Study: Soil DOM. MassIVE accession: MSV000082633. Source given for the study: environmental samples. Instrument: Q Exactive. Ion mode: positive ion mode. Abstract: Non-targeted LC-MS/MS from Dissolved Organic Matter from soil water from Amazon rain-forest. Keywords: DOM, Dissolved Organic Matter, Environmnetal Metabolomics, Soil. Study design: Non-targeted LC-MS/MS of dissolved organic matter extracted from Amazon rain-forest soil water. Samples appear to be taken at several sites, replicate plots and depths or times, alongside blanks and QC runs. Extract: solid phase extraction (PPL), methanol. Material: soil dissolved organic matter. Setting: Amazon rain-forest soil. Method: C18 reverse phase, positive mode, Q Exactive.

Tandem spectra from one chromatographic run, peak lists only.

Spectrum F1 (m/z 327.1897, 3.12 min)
164.1063:100 327.1931:46 295.1634:26 128.0700:23 89.0593:20 150.0907:15 133.0853:14 277.1532:13 101.0593:12 110.0596:8 309.1790:7 199.1430:6 168.1014:6 129.0539:6 181.1330:5 309.0968:4 162.0906:4 82.0649:3 152.1065:3 231.0647:3 203.0692:3 182.1171:2 175.0743:2 249.0762:2 235.0599:2 161.0586:2

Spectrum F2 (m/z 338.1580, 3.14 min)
338.1591:100 274.1424:75 302.1368:51 320.1472:43 154.0492:21 226.1217:16 253.1085:11 243.1241:9 115.0750:9 242.1165:8 292.1537:8 320.1108:8 228.1016:8 101.0593:7 270.1115:7 214.0851:6 256.0965:6 320.1830:4 99.0439:4 284.1271:3 123.0433:3 246.1116:3 139.0385:3 182.0804:3 232.0964:3 321.0984:3 169.0495:3 288.1217:3 260.0896:3 248.0896:3 225.0388:3 151.0381:3 274.1107:3 95.0489:3 127.0387:3 168.0653:3

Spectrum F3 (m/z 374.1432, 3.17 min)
339.1060:100 154.0855:94 186.1118:71 126.0907:69 321.0953:59 84.0806:50 357.1165:45 311.1114:43 339.1432:38 172.0963:38 321.1313:38 293.1005:37 356.1801:35 279.0848:33 261.0748:29 233.0802:28 275.0899:25 311.0735:24 307.0800:24 247.0956:24 261.1111:23 339.0692:23 325.0899:22 205.0855:22 101.0592:22 265.1066:20 191.0691:20 251.0906:20 177.0901:19 303.1198:19 293.0641:19 275.1243:18 321.0582:18 149.0594:17 219.0647:17 293.1340:17

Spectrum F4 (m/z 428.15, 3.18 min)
393.1147:100 347.1113:57 365.1211:56 411.1281:54 375.1040:53 428.1556:40 393.1548:38 375.1434:35 357.1310:33 329.1009:30 333.0942:29 347.1481:27 319.1156:26 301.1056:25 287.0898:22 357.0936:22 227.1061:20 393.0779:16 217.0855:14 303.1199:14 269.1160:14 375.0683:14 181.0485:13 315.0835:13 329.1366:13 261.1110:13 241.1217:12 365.0834:12 229.0479:12 283.0937:12 331.1152:12 361.0916:12 271.0957:12 347.0751:12 177.0542:12 315.1212:12

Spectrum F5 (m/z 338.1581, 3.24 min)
338.1587:100 274.1423:71 302.1374:48 320.1480:43 154.0491:20 226.1214:14 320.1119:10 242.1164:10 243.1245:9 214.0855:9 115.0749:8 292.1532:8 270.1110:7 253.1079:6 232.0965:6 168.0648:6 111.0436:6 284.1277:6 192.0635:4 98.0597:4 320.1829:3 260.0905:3 228.1018:3 246.1122:3 278.1028:3 139.0381:3 169.0486:3 208.0592:3 248.0908:3 127.0385:3 182.0804:3 153.0538:3 274.1131:3 271.0796:3 101.0594:3 157.0491:3

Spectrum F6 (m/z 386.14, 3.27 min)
351.1058:100 369.1153:55 351.1430:48 333.1260:45 333.0949:43 323.1100:42 305.1003:36 291.0847:31 287.1265:29 369.1543:26 287.0899:25 305.1367:23 277.1043:23 315.1202:22 245.0790:21 203.0693:21 323.1481:20 291.1212:20 333.0581:20 259.0957:18 245.1171:18 309.0958:18 217.0851:17 259.1316:17 159.0796:17 235.0963:17 319.0784:16 217.0493:16 263.0891:16 291.0508:15 351.0696:15 369.0797:12 259.0584:11 273.1111:11 273.0384:10 219.1013:10

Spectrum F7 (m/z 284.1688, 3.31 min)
117.0541:100 267.1429:21 89.0594:19 133.0853:15 161.0805:6 252.0849:3 103.0385:2 207.1216:2 121.0855:2

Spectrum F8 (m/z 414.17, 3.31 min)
379.1412:100 379.0964:84 361.1268:71 333.1293:58 351.1057:52 333.0982:52 397.1553:47 397.1026:46 315.1206:43 343.1154:42 361.0897:27 301.0698:25 245.1160:23 319.1174:23 361.1636:23 319.0823:22 305.1007:21 201.0902:21 287.1262:21 217.0847:21 287.0904:21 255.1009:21 365.0871:21 111.0435:21 305.1370:20 243.0995:20 273.1101:20 291.1203:19 315.0848:18 319.0460:18 315.1568:18 351.1412:16 333.0585:16 379.1767:15 347.0726:15 231.0640:13

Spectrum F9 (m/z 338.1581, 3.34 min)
338.1584:100 274.1424:87 302.1369:64 320.1482:56 226.1217:25 154.0490:24 243.1243:12 292.1519:8 214.0841:8 320.1136:8 284.1267:8 242.1156:8 232.0966:8 253.1079:7 270.1108:7 168.0654:7 228.1007:6 115.0750:6 320.1849:6 260.0913:6 256.0969:6 101.0593:5 121.1004:5 208.0591:4 248.0899:4 260.1263:4 321.1337:4 192.0645:4 250.1796:4 288.1200:4 203.1055:4 99.0437:3 195.0283:3 182.0795:3 153.0540:2 183.0640:2

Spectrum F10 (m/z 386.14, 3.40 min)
351.1055:100 351.1432:79 369.1154:58 333.1317:47 305.1003:44 323.1111:41 333.0945:41 305.1366:37 115.0748:36 287.1262:32 369.1571:31 245.1161:28 277.1057:28 291.0848:27 351.0692:24 259.0961:24 263.0904:23 315.1197:22 291.1210:22 273.1112:22 231.1007:21 319.0804:20 217.0852:19 287.0902:19 309.0952:19 201.0904:18 291.0478:17 323.1481:17 337.0928:16 219.0641:16 215.1063:16 259.0576:16 203.1052:16 289.1057:16 231.0644:16 185.0954:16

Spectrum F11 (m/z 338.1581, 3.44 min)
274.1423:100 338.1587:97 302.1369:67 320.1476:55 154.0492:28 226.1216:21 243.1241:11 292.1526:11 228.1011:9 214.0852:9 253.1086:9 232.0959:9 284.1262:8 168.0647:7 248.0903:7 256.0956:6 192.0639:4 271.1185:4 203.1056:4 222.1111:4 142.0493:3 252.1006:3 182.0798:3 162.0543:3 260.1261:3 121.1007:3 242.1160:3 270.1121:2 208.0591:2 187.0612:2 180.0642:2 218.0926:2 246.1102:2 200.0686:2 236.0899:2

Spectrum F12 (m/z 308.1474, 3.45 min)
109.0643:100 308.1477:66 182.0803:48 248.1268:23 290.1375:15 154.0491:8 241.0693:6 153.0539:4 213.0751:4 216.1012:4 195.0645:3 272.1273:3 290.1021:3 181.0485:3 113.0592:3 202.0856:3 167.0697:3 139.0381:3 290.1745:3 244.1325:3 199.0592:3 259.0798:3 276.0863:3 111.0434:3 245.0643:3 248.0913:2 230.0803:2 196.0958:2 115.0383:2 217.1083:2 99.0437:2

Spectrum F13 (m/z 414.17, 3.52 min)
379.1376:100 379.0997:66 361.1269:59 333.1317:54 397.1061:48 315.1216:42 351.1436:37 333.0948:34 397.1564:33 319.1161:33 351.1021:32 273.1104:29 287.1258:29 343.1159:28 301.1052:27 361.0894:26 201.0898:24 305.1367:22 199.1107:22 255.1006:21 245.1161:20 217.0853:20 159.0797:20 231.1004:20 173.0950:19 137.0589:19 305.1003:19 347.0747:19 273.0764:18 319.0785:18 175.0749:18 291.0848:18 227.1070:18 257.0800:18 287.0899:18 297.1111:18

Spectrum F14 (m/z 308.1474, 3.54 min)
109.0643:100 308.1478:54 182.0804:44 248.1269:21 290.1373:11 154.0492:8 241.0703:2

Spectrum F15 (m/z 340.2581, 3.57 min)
322.2473:100 340.2580:90 209.1640:55 114.0909:25 227.1745:23 96.0804:23 113.1068:11 226.1905:7 228.1585:2

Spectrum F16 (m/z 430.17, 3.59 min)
395.1353:100 377.1216:69 349.1273:60 395.0848:52 367.1375:45 331.1157:44 335.1110:43 359.1085:39 317.1002:39 413.1457:36 289.1045:31 201.0896:29 349.0898:29 359.1479:29 377.1594:28 303.1211:28 257.0791:27 321.1327:27 335.0735:26 377.0830:25 203.0689:25 321.0951:24 233.0789:24 167.0696:24 243.1004:24 363.0705:24 367.0993:24 275.0902:23 191.0689:22 271.0950:22 261.0750:22 353.1222:22 317.0643:22 353.0846:22 187.0743:22 199.0747:21

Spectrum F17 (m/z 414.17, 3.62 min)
379.1378:100 379.0999:76 361.1271:54 333.1318:50 397.1544:43 351.1426:40 315.1218:40 361.0890:34 397.1018:33 351.1049:31 287.1260:29 333.0954:28 319.1161:27 319.0792:25 343.1162:25 291.1217:24 301.1061:21 305.1014:21 215.1058:21 231.1006:21 273.1102:20 305.1379:20 297.1102:19 245.1162:19 289.1056:18 151.0749:18 255.0998:18 245.0801:18 213.0898:17 287.0899:17 361.1635:17 273.0739:17 227.1057:17 165.0541:16 179.0697:16 123.0435:15

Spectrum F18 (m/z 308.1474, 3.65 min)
109.0643:100 308.1479:54 182.0804:47 248.1270:22 290.1369:11 154.0491:8 241.0691:2 245.0640:2

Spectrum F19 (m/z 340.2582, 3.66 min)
322.2474:100 340.2581:87 209.1640:56 114.0909:25 227.1746:23 96.0804:22 113.1068:12 226.1905:6 228.1581:2

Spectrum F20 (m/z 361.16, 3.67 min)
138.0544:100 144.0650:23 168.0649:18 176.0911:15 126.0545:14 186.0752:9 116.0702:9 96.0439:5 98.0598:5 104.0703:4 343.0888:2 109.0280:2 84.0441:2

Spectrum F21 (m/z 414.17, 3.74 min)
379.1383:100 361.1272:87 397.1526:62 333.1320:53 351.1417:41 379.0956:41 351.1064:37 333.0944:36 397.1097:36 287.1263:34 315.1209:33 273.1107:32 301.1055:31 319.1161:30 343.1163:30 245.1161:27 361.0900:27 255.1003:24 199.1107:23 319.0796:23 203.0697:23 231.1006:22 337.0898:21 305.1372:21 263.0898:21 213.0900:20 361.1643:20 173.0955:20 231.0644:19 305.1011:19 269.1158:19 365.0855:19 187.1107:18 203.1055:18 241.1209:18 175.0752:17

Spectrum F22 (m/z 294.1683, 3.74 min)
294.1687:100 258.1476:43 276.1581:32 157.0489:16 124.0388:16 216.1008:13 125.0226:12 230.1165:9 276.1231:7 138.0546:7 152.0699:6 262.1053:6 234.1480:6 248.1269:4 245.0645:4 147.1159:3 276.0856:3 199.0592:3 234.1120:3 227.0541:3 135.1162:3 155.0327:3 150.0545:2 99.0440:2 139.0382:2 112.0387:2 259.0794:2 140.0330:2 189.1257:2 164.0701:1 244.0968:1 115.0749:1 216.0656:1 181.0487:1 262.0692:1 206.0805:1

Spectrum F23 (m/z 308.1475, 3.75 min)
109.0643:100 308.1474:52 182.0803:47 248.1269:21 290.1370:9 154.0492:8 245.0643:4

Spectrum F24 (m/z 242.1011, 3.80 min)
210.0751:100 168.0647:66 182.0801:38 178.0490:22 150.0542:20 242.0991:19 136.0387:12 192.0640:7 108.0441:7 225.1120:6 141.0910:5 124.0390:5 123.0800:5 207.1009:5 224.1266:4 140.0698:4 122.0596:4 154.0851:4 83.0489:4 179.1060:4 207.0641:3 80.0493:3 224.0936:3 95.0851:3 84.0442:3 210.1095:3 210.0442:3 224.1641:2 139.0381:2 96.0439:2 193.0490:2 225.0752:2 168.0276:2

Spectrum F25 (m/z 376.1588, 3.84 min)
323.1113:100 341.1218:92 295.1156:68 281.1004:64 263.0899:60 309.0951:55 309.0574:55 137.0589:52 235.0960:51 341.0852:50 313.1266:50 263.0560:49 323.1478:47 281.0641:47 153.0541:45 179.0692:44 181.0850:41 109.0644:41 277.1063:40 167.0694:40 221.0802:40 341.1572:40 191.0697:39 165.0540:38 253.0688:38 205.0482:37 193.0485:37 203.0694:37 193.0848:36 99.0436:36 207.0645:36 313.0895:35 151.0748:35 235.0588:35 123.0800:35 249.0742:35

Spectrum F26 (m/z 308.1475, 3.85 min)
308.1483:100 109.0644:84 182.0807:39 248.1271:24 290.1377:24 241.0700:19 213.0748:13 153.0540:12 276.0851:10 195.0641:10 290.1013:10 171.0645:9 99.0436:9 199.0591:9 248.0925:9 167.0699:9 248.0560:8 139.0385:8 111.0437:7 276.1193:6 154.0495:5 155.0332:5 262.1432:5 255.0843:5 276.0493:4 273.0945:4 181.0486:4 259.0787:4 241.1077:4 115.0381:4 169.0482:4 151.0383:4 113.0592:4 129.0541:4 179.0701:4 121.0643:4

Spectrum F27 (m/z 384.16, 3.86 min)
349.1267:100 367.1375:64 303.1209:44 331.1157:39 349.0896:37 321.1320:34 349.1638:32 275.1265:30 331.1520:27 285.1097:25 243.1017:24 215.1059:22 367.1001:21 321.0951:20 261.1108:20 313.1053:19 313.1424:19 289.1058:19 257.1162:17 367.1750:16 285.1477:16 201.0904:16 199.1106:15 271.0941:14 303.0846:14 189.0907:14 307.1170:14 279.1232:14 287.1261:14 231.0997:14 141.0535:13 191.0698:13 289.0685:13 307.0831:13 275.0934:10 331.0804:10

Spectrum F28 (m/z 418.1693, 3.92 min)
365.1208:100 383.1336:100 323.1109:55 337.1270:52 365.1585:50 383.0943:50 99.0437:49 305.0995:48 337.0905:48 355.1380:48 165.0904:45 191.0690:43 319.1163:39 291.0848:38 347.1474:38 125.0592:37 291.1216:36 219.0652:36 259.0949:35 109.0645:34 153.0540:34 309.0947:34 351.0697:34 95.0487:33 323.0737:33 277.1062:31 319.1525:31 203.0698:30 277.0693:30 355.0995:30 177.0902:30 231.1003:29 351.1057:29 189.0903:29 207.0640:28 205.0845:28

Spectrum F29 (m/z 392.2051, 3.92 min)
98.0960:100 392.2061:93 374.1956:22 84.0806:6 204.1013:4 161.1194:3 325.0911:2 162.0901:2 167.0697:2

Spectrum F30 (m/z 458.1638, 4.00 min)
423.1196:100 377.1188:83 405.1591:69 405.1081:61 395.1310:57 345.0953:48 377.1633:46 317.1006:45 423.1684:43 359.1483:42 331.1170:41 231.1007:41 345.1333:41 363.1068:40 359.1112:37 137.0592:37 229.0844:36 289.1054:35 125.0593:35 303.1214:33 303.0841:33 175.0750:32 273.1109:32 441.1364:32 149.0596:32 205.0847:32 167.0695:31 191.0697:31 99.0436:30 317.1364:30 215.1060:29 349.1274:29 111.0436:29 225.1269:29 335.1099:28 271.1308:28
